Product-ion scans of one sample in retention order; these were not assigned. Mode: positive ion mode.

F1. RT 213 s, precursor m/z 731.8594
70.030 <8%>
166.064 <9%>
209.073 <5%>
217.115 <14%>
226.138 <21%>
245.112 <5%>
263.125 <100%>
264.128 <17%>
326.161 <4%>
340.123 <8%>
459.202 <4%>
585.339 <4%>
714.383 <16%>
715.387 <7%>

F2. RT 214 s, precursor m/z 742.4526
155.058 <50%>
169.111 <33%>
183.128 <80%>
189.067 <28%>
211.126 <100%>
229.138 <39%>
231.153 <31%>
284.126 <24%>
324.218 <37%>
399.195 <25%>
441.302 <75%>
512.285 <26%>
625.370 <27%>
742.452 <33%>

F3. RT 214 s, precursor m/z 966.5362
169.112 <3%>
263.124 <16%>
360.183 <100%>
361.186 <21%>
362.188 <3%>
381.205 <5%>
409.202 <16%>
410.206 <4%>
459.257 <3%>
480.279 <4%>
508.274 <20%>
509.276 <6%>
607.345 <8%>
608.347 <3%>

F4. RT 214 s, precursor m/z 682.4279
70.030 <16%>
86.064 <32%>
183.129 <30%>
185.144 <34%>
211.126 <37%>
213.141 <16%>
229.138 <23%>
230.097 <100%>
231.153 <47%>
324.217 <14%>
441.302 <30%>
510.799 <33%>
511.299 <21%>
567.343 <18%>

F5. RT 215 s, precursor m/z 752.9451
183.128 <2%>
195.093 <2%>
197.109 <2%>
211.126 <4%>
263.125 <29%>
264.128 <5%>
308.185 <2%>
360.183 <100%>
361.186 <25%>
362.188 <4%>
429.265 <2%>
459.255 <3%>
638.351 <4%>
751.438 <5%>

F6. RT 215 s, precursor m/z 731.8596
70.030 <17%>
169.111 <100%>
197.109 <83%>
211.126 <18%>
231.153 <32%>
263.125 <36%>
310.201 <21%>
409.203 <18%>
510.800 <21%>
559.328 <39%>
559.829 <21%>
615.871 <47%>
616.373 <27%>
672.415 <25%>

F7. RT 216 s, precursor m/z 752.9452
183.128 <2%>
195.093 <2%>
197.109 <2%>
211.126 <3%>
263.125 <29%>
264.128 <5%>
308.185 <2%>
360.183 <100%>
361.186 <24%>
362.188 <3%>
459.255 <3%>
638.351 <4%>
650.388 <2%>
751.437 <5%>

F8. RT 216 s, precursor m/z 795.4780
86.064 <29%>
183.128 <30%>
199.089 <22%>
211.126 <39%>
231.154 <64%>
280.152 <42%>
326.160 <27%>
393.242 <33%>
421.239 <22%>
439.250 <26%>
441.301 <46%>
478.261 <22%>
680.394 <26%>
795.477 <100%>

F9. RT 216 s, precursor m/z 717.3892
169.111 <19%>
245.098 <100%>
246.101 <13%>
310.129 <16%>
381.205 <26%>
409.202 <57%>
410.205 <14%>
455.261 <17%>
480.278 <14%>
508.273 <51%>
509.276 <17%>
583.323 <55%>
584.326 <21%>
607.345 <17%>

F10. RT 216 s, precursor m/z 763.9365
70.030 <6%>
183.129 <23%>
211.126 <24%>
263.125 <26%>
308.186 <6%>
360.183 <100%>
361.186 <23%>
382.167 <6%>
658.866 <5%>
707.393 <55%>
707.895 <45%>
708.396 <22%>
708.898 <8%>
763.935 <34%>

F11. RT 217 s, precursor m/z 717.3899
169.111 <18%>
189.067 <16%>
245.098 <100%>
310.129 <17%>
381.206 <26%>
409.201 <53%>
410.204 <14%>
455.260 <15%>
480.278 <14%>
508.273 <45%>
509.276 <14%>
583.323 <47%>
584.323 <19%>
607.344 <14%>

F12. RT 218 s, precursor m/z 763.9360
70.030 <7%>
126.029 <5%>
183.129 <23%>
211.126 <23%>
263.125 <26%>
308.185 <5%>
360.183 <100%>
361.186 <24%>
382.166 <5%>
707.393 <51%>
707.894 <48%>
708.395 <23%>
708.895 <7%>
763.935 <32%>

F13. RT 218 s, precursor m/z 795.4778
86.064 <61%>
183.128 <67%>
189.066 <100%>
211.126 <89%>
229.138 <99%>
231.152 <91%>
255.099 <45%>
263.125 <50%>
280.152 <60%>
360.183 <74%>
393.242 <44%>
441.300 <60%>
551.247 <45%>
795.476 <90%>

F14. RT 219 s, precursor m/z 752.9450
70.030 <2%>
183.128 <2%>
195.093 <3%>
197.109 <2%>
211.126 <3%>
263.125 <33%>
264.128 <5%>
308.185 <2%>
360.183 <100%>
361.186 <24%>
362.189 <3%>
459.255 <3%>
638.351 <4%>
751.438 <5%>

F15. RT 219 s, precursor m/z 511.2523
70.030 <4%>
130.039 <11%>
131.042 <2%>
158.036 <2%>
183.128 <2%>
227.101 <100%>
228.103 <17%>
229.138 <7%>
230.141 <1%>
255.098 <90%>
256.101 <18%>
257.104 <1%>
283.094 <20%>
284.097 <5%>

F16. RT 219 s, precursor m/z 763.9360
70.030 <7%>
183.128 <29%>
189.067 <11%>
211.125 <25%>
229.138 <8%>
263.124 <28%>
308.185 <6%>
360.184 <100%>
361.186 <23%>
707.394 <51%>
707.895 <44%>
708.396 <25%>
708.896 <7%>
763.936 <29%>

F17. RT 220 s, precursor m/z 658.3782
70.030 <11%>
120.053 <10%>
169.111 <9%>
211.126 <9%>
245.098 <100%>
246.101 <13%>
342.171 <22%>
427.265 <10%>
455.260 <18%>
472.287 <9%>
486.266 <8%>
583.323 <37%>
584.324 <14%>
638.351 <9%>

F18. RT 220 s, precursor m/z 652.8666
116.042 <44%>
169.111 <56%>
227.086 <26%>
310.128 <44%>
342.171 <46%>
381.206 <59%>
409.202 <100%>
410.205 <25%>
455.260 <46%>
480.277 <23%>
508.274 <75%>
509.276 <25%>
583.323 <70%>
584.326 <26%>

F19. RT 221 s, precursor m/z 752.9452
70.030 <3%>
183.128 <3%>
195.093 <3%>
197.110 <3%>
211.126 <3%>
263.125 <32%>
264.128 <5%>
360.183 <100%>
361.186 <23%>
362.189 <4%>
459.256 <3%>
555.268 <3%>
638.349 <4%>
751.439 <5%>

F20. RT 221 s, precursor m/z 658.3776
70.030 <14%>
120.053 <11%>
183.128 <10%>
211.126 <10%>
217.115 <10%>
229.138 <10%>
245.098 <100%>
246.101 <16%>
342.172 <22%>
427.266 <11%>
455.260 <25%>
472.287 <11%>
583.324 <42%>
584.324 <16%>

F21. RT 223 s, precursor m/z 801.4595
169.111 <71%>
183.128 <37%>
197.108 <18%>
211.126 <34%>
338.125 <54%>
342.229 <68%>
343.231 <15%>
409.203 <60%>
410.204 <12%>
437.197 <100%>
438.200 <27%>
550.285 <35%>
607.307 <18%>
681.418 <13%>

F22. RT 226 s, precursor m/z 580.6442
70.030 <45%>
86.064 <70%>
118.058 <33%>
167.060 <23%>
169.112 <100%>
183.128 <16%>
195.056 <33%>
197.109 <20%>
213.069 <26%>
231.153 <62%>
241.066 <24%>
338.124 <25%>
424.209 <34%>
500.283 <27%>

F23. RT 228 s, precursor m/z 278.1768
91.022 <48%>
105.040 <58%>
117.042 <64%>
155.062 <40%>
178.056 <30%>
179.064 <38%>
191.065 <100%>
192.071 <26%>
203.066 <29%>
204.074 <32%>
205.082 <57%>
218.091 <70%>
233.116 <80%>
278.176 <38%>

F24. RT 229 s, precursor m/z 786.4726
86.064 <43%>
183.129 <50%>
211.126 <49%>
231.153 <100%>
280.152 <25%>
324.217 <26%>
393.242 <38%>
421.239 <32%>
441.302 <56%>
478.262 <41%>
552.319 <21%>
566.318 <34%>
614.847 <22%>
615.345 <19%>

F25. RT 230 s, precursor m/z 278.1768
91.022 <51%>
105.040 <56%>
117.042 <71%>
155.062 <38%>
178.056 <29%>
179.064 <37%>
191.065 <100%>
192.071 <28%>
203.066 <33%>
204.074 <33%>
205.082 <56%>
218.091 <71%>
233.115 <78%>
278.177 <37%>

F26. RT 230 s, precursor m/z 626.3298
116.042 <10%>
183.128 <57%>
206.038 <16%>
211.126 <44%>
229.138 <12%>
273.121 <100%>
274.125 <14%>
301.118 <58%>
302.120 <11%>
326.196 <16%>
398.175 <15%>
541.006 <10%>
623.032 <92%>
624.034 <24%>

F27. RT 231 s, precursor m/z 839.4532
169.112 <15%>
227.086 <22%>
310.128 <17%>
381.206 <28%>
409.202 <82%>
410.205 <21%>
480.278 <25%>
489.235 <30%>
508.274 <100%>
509.277 <29%>
583.323 <48%>
584.326 <16%>
607.344 <40%>
608.347 <14%>

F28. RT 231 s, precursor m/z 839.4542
169.112 <22%>
227.086 <29%>
310.129 <20%>
381.206 <38%>
409.202 <89%>
410.205 <21%>
480.277 <28%>
489.235 <32%>
508.275 <100%>
509.277 <31%>
583.323 <51%>
584.325 <22%>
607.345 <47%>
608.347 <17%>

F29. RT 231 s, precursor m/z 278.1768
91.022 <54%>
105.040 <70%>
117.042 <78%>
155.062 <47%>
178.056 <34%>
179.064 <40%>
191.066 <100%>
203.066 <39%>
204.074 <42%>
205.081 <66%>
218.091 <75%>
233.116 <88%>
251.066 <50%>
278.177 <30%>

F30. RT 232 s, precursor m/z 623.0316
189.067 <9%>
289.930 <6%>
331.944 <10%>
351.951 <9%>
393.964 <20%>
413.971 <12%>
415.967 <13%>
455.983 <17%>
475.990 <19%>
477.986 <38%>
540.004 <94%>
541.005 <11%>
558.015 <32%>
623.032 <100%>

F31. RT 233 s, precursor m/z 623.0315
189.067 <11%>
289.930 <8%>
331.944 <11%>
351.951 <8%>
393.963 <22%>
413.970 <14%>
415.966 <13%>
455.984 <20%>
475.990 <23%>
477.985 <39%>
540.004 <95%>
541.008 <11%>
558.017 <30%>
623.031 <100%>

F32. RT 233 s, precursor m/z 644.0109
70.030 <22%>
86.064 <19%>
120.053 <26%>
136.051 <19%>
160.089 <25%>
169.112 <19%>
183.127 <24%>
229.136 <38%>
259.164 <25%>
263.125 <69%>
360.184 <100%>
361.186 <18%>
641.330 <20%>
644.013 <69%>

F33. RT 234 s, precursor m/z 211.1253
70.030 <45%>
86.063 <28%>
98.029 <64%>
114.063 <18%>
127.060 <10%>
138.102 <81%>
140.024 <7%>
153.043 <19%>
154.050 <100%>
155.131 <14%>
166.100 <9%>
183.128 <25%>
194.098 <9%>
211.127 <89%>

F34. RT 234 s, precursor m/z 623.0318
289.930 <7%>
331.944 <13%>
351.952 <9%>
393.964 <25%>
413.971 <16%>
415.967 <13%>
455.982 <20%>
457.978 <6%>
475.989 <22%>
477.985 <38%>
540.004 <100%>
541.006 <10%>
558.015 <31%>
623.031 <96%>

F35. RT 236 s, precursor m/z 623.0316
289.930 <7%>
331.944 <11%>
351.950 <8%>
393.963 <22%>
413.971 <13%>
415.965 <13%>
455.982 <20%>
457.978 <6%>
475.989 <20%>
477.985 <37%>
540.004 <100%>
541.007 <10%>
558.015 <28%>
623.032 <95%>

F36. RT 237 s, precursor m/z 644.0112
70.030 <33%>
183.128 <28%>
211.125 <23%>
227.101 <30%>
229.137 <100%>
255.097 <82%>
256.103 <22%>
261.146 <20%>
283.094 <79%>
284.099 <23%>
374.180 <21%>
380.153 <53%>
392.192 <22%>
644.012 <39%>

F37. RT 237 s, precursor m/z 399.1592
167.039 <8%>
181.054 <2%>
185.050 <27%>
186.053 <4%>
195.036 <4%>
213.048 <18%>
214.051 <3%>
248.102 <11%>
249.105 <3%>
258.048 <2%>
266.114 <100%>
267.118 <20%>
268.120 <2%>
294.113 <1%>

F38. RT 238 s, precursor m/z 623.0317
183.128 <13%>
211.125 <11%>
273.121 <18%>
301.117 <12%>
331.944 <11%>
393.963 <18%>
413.970 <13%>
415.966 <15%>
455.982 <18%>
475.990 <19%>
477.985 <36%>
540.004 <95%>
558.015 <30%>
623.031 <100%>

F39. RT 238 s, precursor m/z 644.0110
70.029 <47%>
86.063 <57%>
116.042 <38%>
120.053 <38%>
129.076 <41%>
183.128 <87%>
211.126 <38%>
229.137 <77%>
255.098 <46%>
283.093 <52%>
287.136 <77%>
315.132 <36%>
551.254 <39%>
644.010 <100%>

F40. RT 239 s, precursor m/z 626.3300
116.043 <16%>
183.128 <82%>
188.025 <15%>
206.038 <24%>
211.126 <61%>
273.121 <100%>
274.124 <18%>
301.117 <63%>
302.120 <12%>
326.197 <16%>
398.175 <22%>
541.007 <12%>
623.032 <100%>
624.033 <21%>

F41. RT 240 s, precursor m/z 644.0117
86.066 <29%>
120.053 <35%>
129.075 <27%>
183.129 <58%>
189.067 <31%>
211.123 <34%>
229.139 <63%>
287.139 <43%>
326.194 <36%>
360.186 <35%>
438.168 <31%>
505.250 <37%>
551.255 <62%>
644.014 <100%>

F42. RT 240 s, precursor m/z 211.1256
70.030 <27%>
86.064 <11%>
98.030 <32%>
114.063 <12%>
138.102 <32%>
154.049 <39%>
167.039 <13%>
169.054 <78%>
170.055 <9%>
183.129 <17%>
192.047 <9%>
193.056 <100%>
194.060 <13%>
211.125 <37%>

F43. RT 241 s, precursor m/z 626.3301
70.030 <7%>
116.042 <8%>
183.128 <35%>
188.025 <7%>
206.038 <12%>
211.125 <24%>
273.120 <44%>
274.124 <7%>
301.117 <27%>
326.197 <7%>
398.176 <7%>
541.005 <12%>
623.031 <100%>
624.034 <22%>

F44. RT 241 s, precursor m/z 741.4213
211.126 <4%>
227.100 <10%>
229.138 <4%>
231.153 <5%>
255.098 <47%>
256.102 <9%>
283.095 <100%>
284.098 <18%>
380.153 <97%>
381.155 <25%>
465.245 <9%>
493.240 <25%>
494.244 <10%>
606.328 <4%>

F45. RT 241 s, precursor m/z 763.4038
229.139 <4%>
244.114 <19%>
245.112 <4%>
364.211 <5%>
463.285 <19%>
464.290 <6%>
618.321 <4%>
646.320 <8%>
664.332 <14%>
665.333 <8%>
745.395 <10%>
746.393 <5%>
761.438 <5%>
763.404 <100%>

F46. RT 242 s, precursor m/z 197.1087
70.030 <49%>
72.046 <18%>
98.029 <53%>
100.045 <18%>
108.038 <17%>
111.997 <7%>
124.084 <57%>
141.115 <23%>
153.043 <12%>
154.050 <100%>
156.057 <11%>
169.111 <30%>
180.083 <7%>
197.107 <63%>

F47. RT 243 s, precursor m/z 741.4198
70.030 <16%>
155.059 <19%>
183.128 <23%>
211.124 <20%>
229.137 <50%>
236.121 <26%>
255.099 <34%>
263.126 <20%>
283.096 <72%>
284.097 <22%>
360.182 <19%>
380.152 <100%>
381.157 <24%>
493.241 <24%>

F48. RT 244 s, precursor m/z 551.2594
147.051 <5%>
167.038 <3%>
185.050 <6%>
213.048 <8%>
229.138 <2%>
244.113 <11%>
264.099 <6%>
280.131 <100%>
281.134 <23%>
282.136 <2%>
292.095 <3%>
308.127 <32%>
309.130 <8%>
549.366 <2%>

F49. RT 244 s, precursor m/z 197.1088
70.030 <44%>
72.046 <20%>
73.049 <7%>
98.029 <57%>
100.047 <10%>
112.000 <11%>
124.085 <35%>
136.021 <8%>
141.113 <21%>
153.041 <16%>
154.049 <100%>
169.111 <30%>
195.093 <6%>
197.108 <43%>

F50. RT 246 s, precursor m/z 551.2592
70.030 <3%>
120.054 <3%>
147.052 <5%>
183.128 <3%>
185.050 <6%>
211.125 <2%>
213.049 <8%>
229.139 <5%>
244.113 <12%>
280.131 <100%>
281.135 <24%>
308.127 <29%>
309.130 <5%>
549.372 <4%>

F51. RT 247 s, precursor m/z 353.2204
70.029 <14%>
98.031 <7%>
130.976 <13%>
148.990 <14%>
167.000 <9%>
203.087 <8%>
208.094 <35%>
209.098 <7%>
254.102 <18%>
259.155 <11%>
270.173 <13%>
335.207 <19%>
351.206 <33%>
353.219 <100%>

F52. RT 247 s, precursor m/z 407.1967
86.064 <1%>
120.052 <1%>
164.961 <1%>
211.126 <1%>
263.065 <1%>
308.111 <1%>
309.112 <1%>
350.127 <1%>
351.133 <13%>
352.137 <2%>
363.210 <1%>
369.181 <1%>
405.256 <2%>
407.197 <100%>

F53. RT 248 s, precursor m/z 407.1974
70.029 <1%>
86.063 <1%>
110.040 <1%>
120.053 <2%>
130.975 <1%>
148.992 <1%>
170.030 <1%>
211.124 <1%>
308.113 <1%>
350.123 <1%>
351.133 <13%>
352.135 <5%>
405.222 <1%>
407.197 <100%>

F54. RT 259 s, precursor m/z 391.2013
113.030 <5%>
130.974 <3%>
148.990 <5%>
157.076 <3%>
171.041 <5%>
177.109 <5%>
197.108 <4%>
202.088 <3%>
205.018 <2%>
261.047 <2%>
373.177 <5%>
389.210 <42%>
391.201 <100%>

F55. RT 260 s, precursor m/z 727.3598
130.975 <6%>
148.988 <6%>
183.127 <41%>
211.125 <55%>
229.138 <11%>
307.071 <10%>
326.196 <29%>
327.199 <8%>
374.153 <100%>
375.155 <25%>
402.150 <40%>
403.155 <9%>
499.206 <14%>
622.027 <9%>

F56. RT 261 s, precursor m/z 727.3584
116.043 <7%>
183.128 <36%>
184.131 <9%>
211.125 <50%>
229.136 <10%>
307.069 <10%>
326.196 <24%>
327.198 <8%>
374.152 <100%>
375.155 <29%>
402.148 <46%>
403.151 <10%>
499.204 <7%>
622.032 <9%>

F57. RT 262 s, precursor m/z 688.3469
116.043 <11%>
183.128 <63%>
184.132 <6%>
211.126 <53%>
212.131 <7%>
229.137 <8%>
268.058 <27%>
326.197 <17%>
335.140 <100%>
336.143 <23%>
363.136 <63%>
364.139 <15%>
460.193 <11%>
461.196 <6%>

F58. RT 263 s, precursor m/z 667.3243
129.077 <2%>
155.057 <2%>
171.055 <2%>
185.049 <2%>
213.046 <4%>
229.139 <2%>
263.125 <3%>
264.099 <89%>
265.101 <21%>
292.095 <100%>
293.098 <20%>
294.101 <2%>
360.182 <3%>
473.273 <2%>

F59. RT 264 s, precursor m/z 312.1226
140.025 <5%>
167.038 <63%>
168.039 <7%>
185.050 <100%>
186.053 <12%>
194.052 <6%>
195.036 <7%>
213.047 <23%>
214.052 <4%>
248.103 <16%>
249.106 <5%>
266.114 <47%>
267.117 <6%>
295.047 <4%>

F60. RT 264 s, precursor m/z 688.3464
70.030 <9%>
116.041 <7%>
183.129 <61%>
211.125 <50%>
212.129 <7%>
229.137 <9%>
268.058 <26%>
269.060 <7%>
326.197 <20%>
335.140 <100%>
336.143 <21%>
363.136 <55%>
364.139 <12%>
460.191 <11%>

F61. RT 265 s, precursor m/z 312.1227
140.024 <4%>
167.038 <53%>
168.041 <6%>
181.055 <5%>
185.050 <100%>
186.055 <15%>
194.054 <2%>
195.035 <6%>
213.048 <24%>
214.055 <2%>
248.103 <17%>
266.114 <45%>
267.117 <6%>
295.048 <3%>

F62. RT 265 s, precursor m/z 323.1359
105.042 <5%>
119.061 <7%>
130.977 <12%>
148.989 <10%>
166.998 <12%>
205.020 <21%>
246.962 <10%>
251.031 <10%>
251.111 <35%>
252.115 <7%>
323.136 <100%>

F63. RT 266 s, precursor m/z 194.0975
70.029 <5%>
98.029 <10%>
107.020 <10%>
124.085 <13%>
134.034 <59%>
135.018 <5%>
135.039 <5%>
150.031 <21%>
151.038 <100%>
152.042 <9%>
154.050 <18%>
164.048 <7%>
166.064 <21%>
179.073 <19%>

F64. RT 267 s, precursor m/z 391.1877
211.060 <29%>
212.065 <5%>
227.056 <7%>
318.118 <6%>
319.123 <3%>
335.125 <18%>
336.126 <5%>
359.159 <29%>
360.162 <9%>
374.182 <72%>
375.186 <19%>
376.183 <4%>
389.214 <5%>
391.186 <100%>

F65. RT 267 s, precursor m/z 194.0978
70.031 <20%>
98.030 <21%>
105.041 <7%>
107.019 <18%>
124.084 <16%>
134.034 <88%>
135.018 <31%>
150.032 <34%>
151.039 <100%>
154.050 <28%>
166.063 <23%>
169.110 <14%>
179.072 <17%>
194.100 <8%>

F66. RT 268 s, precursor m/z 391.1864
154.993 <8%>
195.064 <4%>
211.060 <29%>
212.063 <4%>
227.056 <9%>
318.116 <11%>
335.120 <23%>
336.121 <5%>
359.158 <43%>
360.162 <12%>
374.183 <89%>
375.186 <29%>
376.186 <6%>
391.186 <100%>

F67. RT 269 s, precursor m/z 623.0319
289.931 <6%>
331.944 <11%>
351.950 <8%>
393.963 <22%>
413.970 <14%>
415.966 <15%>
455.983 <17%>
457.978 <6%>
475.988 <24%>
477.985 <37%>
540.004 <100%>
541.006 <9%>
558.015 <33%>
623.031 <97%>

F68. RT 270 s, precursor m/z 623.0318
289.930 <6%>
331.943 <12%>
351.950 <7%>
393.963 <21%>
413.969 <13%>
415.966 <12%>
455.983 <19%>
457.980 <6%>
475.989 <23%>
477.985 <38%>
540.003 <99%>
541.006 <10%>
558.015 <33%>
623.032 <100%>

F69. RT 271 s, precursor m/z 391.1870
130.976 <9%>
148.992 <6%>
211.060 <24%>
227.058 <6%>
303.092 <8%>
318.114 <9%>
335.125 <12%>
359.158 <38%>
360.164 <8%>
374.183 <86%>
375.185 <17%>
376.183 <7%>
389.208 <15%>
391.191 <100%>

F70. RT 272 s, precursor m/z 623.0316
289.930 <8%>
331.944 <13%>
351.951 <9%>
393.963 <24%>
413.970 <15%>
415.966 <14%>
455.983 <20%>
457.979 <6%>
475.990 <23%>
477.984 <43%>
540.004 <100%>
541.007 <10%>
558.015 <33%>
623.032 <97%>

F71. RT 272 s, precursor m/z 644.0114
70.030 <6%>
119.056 <5%>
129.075 <7%>
173.060 <6%>
227.082 <6%>
229.113 <6%>
263.128 <6%>
359.033 <7%>
391.195 <12%>
437.188 <100%>
438.195 <26%>
453.176 <12%>
641.282 <8%>
644.016 <70%>

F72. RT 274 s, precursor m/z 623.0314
289.931 <6%>
331.944 <12%>
351.951 <9%>
393.963 <21%>
413.970 <13%>
415.966 <12%>
455.982 <19%>
457.979 <6%>
475.989 <22%>
477.985 <36%>
540.003 <100%>
541.006 <8%>
558.014 <30%>
623.031 <93%>

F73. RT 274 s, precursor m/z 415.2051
91.022 <4%>
107.056 <11%>
117.040 <2%>
119.058 <100%>
120.060 <11%>
130.975 <2%>
133.038 <5%>
135.054 <13%>
136.060 <2%>
223.034 <1%>
375.188 <1%>

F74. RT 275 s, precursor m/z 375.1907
154.993 <4%>
179.031 <6%>
195.064 <4%>
211.060 <18%>
212.064 <3%>
302.122 <6%>
319.125 <11%>
343.163 <53%>
344.166 <14%>
345.164 <3%>
358.187 <89%>
359.190 <25%>
360.188 <5%>
375.190 <100%>

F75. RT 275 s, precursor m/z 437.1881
358.188 <2%>
375.191 <4%>
397.173 <100%>
398.177 <25%>
399.172 <4%>
412.173 <1%>
415.185 <23%>
416.188 <6%>
421.180 <3%>
421.683 <2%>
437.188 <30%>

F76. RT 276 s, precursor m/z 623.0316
289.928 <5%>
331.942 <11%>
351.950 <8%>
393.963 <20%>
413.970 <14%>
415.966 <11%>
455.982 <17%>
457.979 <6%>
475.989 <20%>
477.985 <37%>
540.004 <96%>
541.005 <9%>
558.015 <30%>
623.031 <100%>

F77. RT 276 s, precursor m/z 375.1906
154.992 <5%>
179.031 <8%>
195.064 <5%>
211.060 <19%>
212.064 <3%>
302.122 <7%>
319.126 <11%>
343.163 <64%>
344.166 <17%>
345.163 <4%>
358.187 <94%>
359.191 <28%>
360.188 <6%>
375.191 <100%>

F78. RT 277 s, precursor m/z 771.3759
397.174 <100%>
398.177 <25%>
399.174 <7%>
400.175 <1%>
415.185 <24%>
416.188 <6%>
417.185 <2%>
590.272 <2%>
590.773 <1%>

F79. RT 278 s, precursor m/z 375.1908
154.993 <5%>
179.031 <10%>
195.064 <5%>
211.060 <19%>
287.098 <4%>
302.122 <8%>
319.125 <12%>
343.163 <73%>
344.167 <19%>
345.163 <4%>
358.187 <100%>
359.191 <29%>
360.188 <6%>
375.190 <100%>

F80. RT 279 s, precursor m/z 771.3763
226.103 <1%>
375.188 <1%>
395.210 <3%>
397.173 <100%>
398.178 <23%>
399.176 <9%>
399.242 <1%>
400.173 <2%>
401.246 <1%>
415.185 <25%>
416.188 <7%>
417.191 <2%>

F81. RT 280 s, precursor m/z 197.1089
70.030 <37%>
72.047 <11%>
98.029 <30%>
99.015 <5%>
100.045 <8%>
111.999 <7%>
124.085 <32%>
127.060 <5%>
141.115 <10%>
152.083 <6%>
153.043 <14%>
154.049 <100%>
169.112 <29%>
197.109 <40%>

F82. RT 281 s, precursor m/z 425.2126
130.975 <21%>
148.988 <18%>
167.000 <7%>
167.038 <8%>
185.050 <25%>
195.036 <5%>
212.063 <3%>
213.048 <20%>
248.102 <12%>
266.115 <100%>
267.118 <23%>
280.131 <26%>
281.135 <4%>
294.112 <5%>

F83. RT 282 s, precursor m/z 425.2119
98.944 <11%>
112.963 <26%>
130.975 <100%>
148.987 <87%>
167.001 <31%>
185.051 <25%>
213.049 <19%>
223.032 <13%>
266.114 <23%>
280.131 <43%>
281.133 <19%>
331.948 <13%>
393.964 <17%>
413.970 <13%>

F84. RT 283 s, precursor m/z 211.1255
70.030 <67%>
71.034 <10%>
86.064 <20%>
92.988 <12%>
98.029 <58%>
114.063 <33%>
126.013 <9%>
138.101 <65%>
154.049 <69%>
155.055 <9%>
155.130 <24%>
183.129 <42%>
194.111 <16%>
211.126 <100%>

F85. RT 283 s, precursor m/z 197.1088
70.030 <32%>
72.046 <24%>
91.022 <30%>
98.030 <44%>
100.045 <20%>
105.004 <53%>
119.021 <44%>
124.085 <45%>
137.048 <11%>
141.114 <15%>
153.042 <14%>
154.049 <100%>
169.110 <38%>
197.108 <49%>

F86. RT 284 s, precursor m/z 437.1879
70.029 <4%>
140.045 <6%>
148.987 <4%>
211.125 <5%>
229.137 <5%>
303.107 <15%>
312.244 <5%>
326.193 <5%>
390.082 <3%>
397.174 <7%>
398.175 <4%>
437.187 <100%>

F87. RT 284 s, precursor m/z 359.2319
84.048 <5%>
120.051 <5%>
130.975 <13%>
148.989 <13%>
205.022 <6%>
359.232 <100%>

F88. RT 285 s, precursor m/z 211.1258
70.031 <52%>
72.009 <15%>
86.064 <38%>
98.029 <67%>
114.063 <37%>
130.975 <10%>
138.102 <58%>
153.043 <13%>
154.050 <61%>
155.055 <10%>
183.129 <33%>
194.104 <11%>
209.137 <21%>
211.126 <100%>

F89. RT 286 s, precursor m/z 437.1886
120.055 <6%>
129.076 <8%>
140.042 <5%>
161.083 <5%>
171.042 <10%>
195.083 <5%>
229.134 <6%>
303.112 <10%>
435.262 <7%>
437.188 <100%>

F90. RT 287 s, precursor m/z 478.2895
93.035 <4%>
95.055 <16%>
107.056 <7%>
109.071 <7%>
133.078 <5%>
148.987 <8%>
171.040 <7%>
177.065 <9%>
197.108 <5%>
205.018 <6%>
263.224 <6%>
337.263 <100%>
338.268 <32%>
339.268 <5%>

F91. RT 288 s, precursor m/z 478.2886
83.051 <6%>
107.058 <9%>
109.073 <6%>
130.975 <11%>
147.093 <6%>
148.987 <14%>
171.042 <8%>
263.221 <7%>
306.261 <8%>
315.151 <10%>
333.168 <10%>
337.265 <100%>
338.269 <26%>
368.199 <6%>

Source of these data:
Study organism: Skin microbe isolates
Acquired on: impact HD
Material: culture extract of skin isolate
Extract: SPE HLB, 100% MeOH elution
Setting: human skin isolate
Medium: TSB
Title: Human Skin Microbiome Isolates
Keywords: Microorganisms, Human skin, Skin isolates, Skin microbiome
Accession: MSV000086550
